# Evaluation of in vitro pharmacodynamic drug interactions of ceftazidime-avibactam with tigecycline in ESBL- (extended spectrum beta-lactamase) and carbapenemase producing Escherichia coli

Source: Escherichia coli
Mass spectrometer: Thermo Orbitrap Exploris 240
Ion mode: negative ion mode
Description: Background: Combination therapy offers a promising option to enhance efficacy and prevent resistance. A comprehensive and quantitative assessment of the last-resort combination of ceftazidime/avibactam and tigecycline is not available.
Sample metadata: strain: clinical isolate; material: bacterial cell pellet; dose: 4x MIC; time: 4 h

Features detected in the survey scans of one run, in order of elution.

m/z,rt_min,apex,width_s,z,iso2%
254.9369,7.22,5.6e5,10,1,34
261.0847,7.22,1.3e5,11,-,-
249.9201,7.24,4.7e5,11,-,-
242.9667,7.24,2.0e5,16,1,59
251.9178,7.24,2.0e5,9,1,46
118.0697,7.24,1.4e5,11,-,-
258.9327,7.24,1.1e5,10,-,-
156.9911,7.25,9.3e5,4,-,-
173.8315,7.25,5.9e5,12,-,-
235.9739,7.25,4.1e5,19,1,-
199.8494,7.26,2.7e5,16,-,-
202.0292,7.26,1.8e5,20,-,-
283.0288,7.26,1.1e5,17,-,-
171.0664,7.26,8.1e4,16,-,-
141.0171,7.27,2.4e6,21,1,-
197.8524,7.27,1.1e6,16,-,-
195.8555,7.27,8.8e5,16,-,-
171.8345,7.27,6.8e5,14,-,-
240.9699,7.27,3.1e5,16,-,-
199.8514,7.27,2.1e5,14,-,-
201.8484,7.27,1.9e5,16,-,-
217.0033,7.28,1.6e6,19,1,1
247.9440,7.28,1.8e5,12,-,-
242.9272,7.28,1.5e5,12,-,-
229.0832,7.28,1.4e5,7,-,-
236.9715,7.28,1.1e5,18,-,-
123.9023,7.29,1.7e5,68,-,-
249.9410,7.29,1.2e5,12,-,-
244.9242,7.29,1.0e5,13,-,-
234.9761,7.30,2.7e5,18,-,-
261.8926,7.30,2.5e5,6,-,-
187.8612,7.30,2.5e5,6,-,-
367.8930,7.30,2.3e5,3,-,-
365.8960,7.30,2.0e5,3,-,-
263.8896,7.30,1.8e5,6,-,-
299.8663,7.30,1.4e5,6,-,-
369.8900,7.30,8.5e4,4,-,-
121.0887,7.31,8.9e5,9,-,-
201.8022,7.31,4.7e5,4,-,-
193.8158,7.31,2.6e5,4,-,-
189.8583,7.31,1.7e5,7,-,-
157.8629,7.31,8.2e4,7,-,-
171.8344,7.32,1.4e6,3,-,-
132.8681,7.32,1.1e6,12,-,-
153.8688,7.32,7.1e5,4,-,-
155.8659,7.32,4.8e5,5,-,-
134.8651,7.32,4.6e5,27,-,-
154.8690,7.32,9.3e4,4,-,-
176.8263,7.33,1.8e6,7,-,-
134.8949,7.33,1.4e6,9,-,-
164.8364,7.33,1.4e6,4,-,-
175.8285,7.33,4.5e5,7,-,-
329.1530,7.33,3.4e5,2,-,-
134.8663,7.33,3.3e5,19,-,-
190.8595,7.33,1.8e5,6,-,-
178.8233,7.33,1.7e5,7,-,-
192.8566,7.33,1.3e5,4,-,-
191.8580,7.33,1.2e5,4,-,-
96.9698,7.33,8.0e4,22,-,-
174.8273,7.34,1.4e6,7,-,-
189.8616,7.34,4.4e5,3,-,-
297.8693,7.34,1.3e5,6,-,-
212.9958,7.34,1.1e5,8,-,-
128.8923,7.35,1.9e6,3,-,-
255.8223,7.35,1.8e6,4,-,-
257.8194,7.35,1.7e6,4,-,-
167.8347,7.35,1.5e6,10,-,-
166.8352,7.35,1.0e6,10,-,-
166.8367,7.35,6.4e5,11,-,-
259.8164,7.35,6.0e5,4,-,-
186.9249,7.35,3.4e5,4,-,-
219.8455,7.35,2.3e5,4,-,-
136.8635,7.35,2.3e5,32,-,-
169.8341,7.35,2.0e5,4,-,-
135.8950,7.35,1.6e5,30,-,-
221.8427,7.35,1.6e5,4,-,-
258.8193,7.35,1.2e5,3,-,-
256.8222,7.35,1.1e5,3,-,-
253.8271,7.35,1.0e5,4,-,-
300.7491,7.35,8.8e4,4,-,-
213.8800,7.35,8.4e4,3,-,-
193.8541,7.35,8.4e4,3,-,-
159.9057,7.37,1.2e6,4,1,9
194.9061,7.37,2.6e5,9,-,-
206.9747,7.37,1.1e5,6,-,-
136.8919,7.38,4.4e5,31,-,-
179.9558,7.38,1.7e5,7,1,48
257.1146,7.40,9.2e5,6,1,-
146.8670,7.41,1.7e5,19,-,-
132.8866,7.42,1.3e6,8,1,16
154.9340,7.42,2.8e5,29,-,-
119.0730,7.43,6.7e5,11,-,-
170.9115,7.43,1.3e5,40,-,-
174.9644,7.43,1.0e5,9,-,-
60.0174,7.45,2.1e6,2,-,-
330.9194,7.46,1.4e6,15,1,-
276.9319,7.46,6.1e5,15,-,-
169.8318,7.46,1.6e5,26,-,-
360.9355,7.46,1.1e5,9,-,-
312.9087,7.47,9.6e5,16,1,44
258.9213,7.47,7.5e5,14,-,-
161.8426,7.47,6.3e5,27,-,-
159.8455,7.47,6.0e5,25,-,-
232.9249,7.47,5.4e5,17,-,-
286.9123,7.47,5.0e5,26,-,-
300.9683,7.47,3.4e5,17,-,-
329.9231,7.47,3.2e5,15,-,-
209.9345,7.47,3.0e5,19,-,-
336.8989,7.47,2.4e5,17,1,14
275.9818,7.47,2.4e5,14,-,-
288.9093,7.47,2.4e5,25,-,-
144.8699,7.47,1.7e5,21,-,-
277.9780,7.47,1.6e5,11,1,35
222.9910,7.47,1.5e5,14,-,-
96.9223,7.47,1.4e5,17,-,-
241.0015,7.47,1.4e5,14,-,-
265.0380,7.47,1.2e5,10,-,-
404.9426,7.47,1.0e5,11,1,-
253.9419,7.47,1.0e5,14,-,-
328.9594,7.47,9.9e4,13,-,-
287.9118,7.47,8.5e4,17,-,-
234.9217,7.47,8.2e4,12,-,-
210.9319,7.48,1.1e6,19,-,-
152.9369,7.48,3.4e5,29,-,-
215.0331,7.48,3.2e5,12,1,40
259.9210,7.48,1.4e5,14,-,-
211.9317,7.48,1.0e5,11,-,-
333.9162,7.48,9.1e4,15,-,-
276.9782,7.49,9.8e5,12,-,-
278.9752,7.49,3.7e5,14,-,-
329.1530,7.49,2.7e5,11,1,-
311.9124,7.49,2.6e5,15,-,-
284.0041,7.49,1.8e5,10,-,-
280.9381,7.49,1.0e5,14,-,-
292.9462,7.49,9.3e4,13,-,-
379.9098,7.49,8.5e4,12,-,-
130.9575,7.49,8.4e4,18,-,-
243.0278,7.49,8.4e4,9,-,-
60.0174,7.51,1.8e6,3,-,-
167.8347,7.51,1.4e6,15,-,-
293.1762,7.51,1.2e6,14,1,-
154.9477,7.51,2.2e5,14,-,-
196.9946,7.51,1.8e5,12,-,-
275.9355,7.51,1.6e5,14,-,-
174.9645,7.51,1.5e5,6,-,-
380.9061,7.51,1.4e5,13,1,-
197.0571,7.51,1.2e5,5,-,-
233.9245,7.51,8.7e4,15,-,-
233.9348,7.51,8.4e4,9,-,-
172.9582,7.52,8.4e5,14,-,-
280.0098,7.52,8.3e5,10,1,86
250.9818,7.52,8.1e5,11,1,41
332.9164,7.52,5.2e5,16,-,-
260.0196,7.52,3.2e5,6,-,-
173.0045,7.52,2.8e5,9,-,-
254.9389,7.52,2.3e5,14,-,-
315.9568,7.52,2.2e5,7,-,-
199.9542,7.52,1.6e5,13,-,-
299.9720,7.52,1.3e5,9,-,-
317.9529,7.52,9.5e4,7,-,-
92.9281,7.53,1.3e6,12,-,-
314.9581,7.53,1.1e6,6,-,-
134.8949,7.53,1.0e6,11,-,-
94.9252,7.53,8.7e5,19,-,-
117.0195,7.53,7.9e5,3,-,-
316.9551,7.53,6.9e5,6,-,-
252.9419,7.53,5.8e5,15,-,-
185.0837,7.53,5.8e5,7,-,-
173.8315,7.53,5.5e5,11,-,-
197.9582,7.53,3.7e5,13,-,-
220.9713,7.53,3.6e5,16,-,-
224.0608,7.53,3.0e5,6,-,-
234.9313,7.53,2.2e5,12,-,-
166.9840,7.53,1.9e5,14,-,-
431.1276,7.53,1.8e5,7,1,51
251.9455,7.53,1.7e5,11,-,-
319.0081,7.53,1.7e5,9,-,-
203.1041,7.53,1.5e5,4,-,-
300.0411,7.53,1.5e5,5,-,-
262.0168,7.53,1.3e5,7,-,-
318.9521,7.53,1.2e5,6,-,-
323.9489,7.53,1.1e5,6,-,-
236.1057,7.53,1.1e5,12,-,-
175.0015,7.53,1.0e5,11,-,-
308.9380,7.53,1.0e5,6,-,-
440.9928,7.53,9.9e4,13,-,-
246.0427,7.53,9.6e4,6,-,-
331.1501,7.53,9.2e4,11,-,-
236.9283,7.53,8.9e4,14,-,-
216.9652,7.53,8.8e4,13,-,-
251.9814,7.53,8.4e4,14,-,-
166.0546,7.53,8.0e4,9,-,-
180.0669,7.54,1.2e6,6,1,-
222.0637,7.54,8.5e5,6,-,-
313.9603,7.54,2.7e5,8,-,-
199.0459,7.54,2.4e5,9,-,-
241.0308,7.54,2.2e5,9,-,-
321.9510,7.54,1.6e5,5,-,-
222.9683,7.54,1.5e5,15,-,-
328.1690,7.54,1.1e5,10,-,-
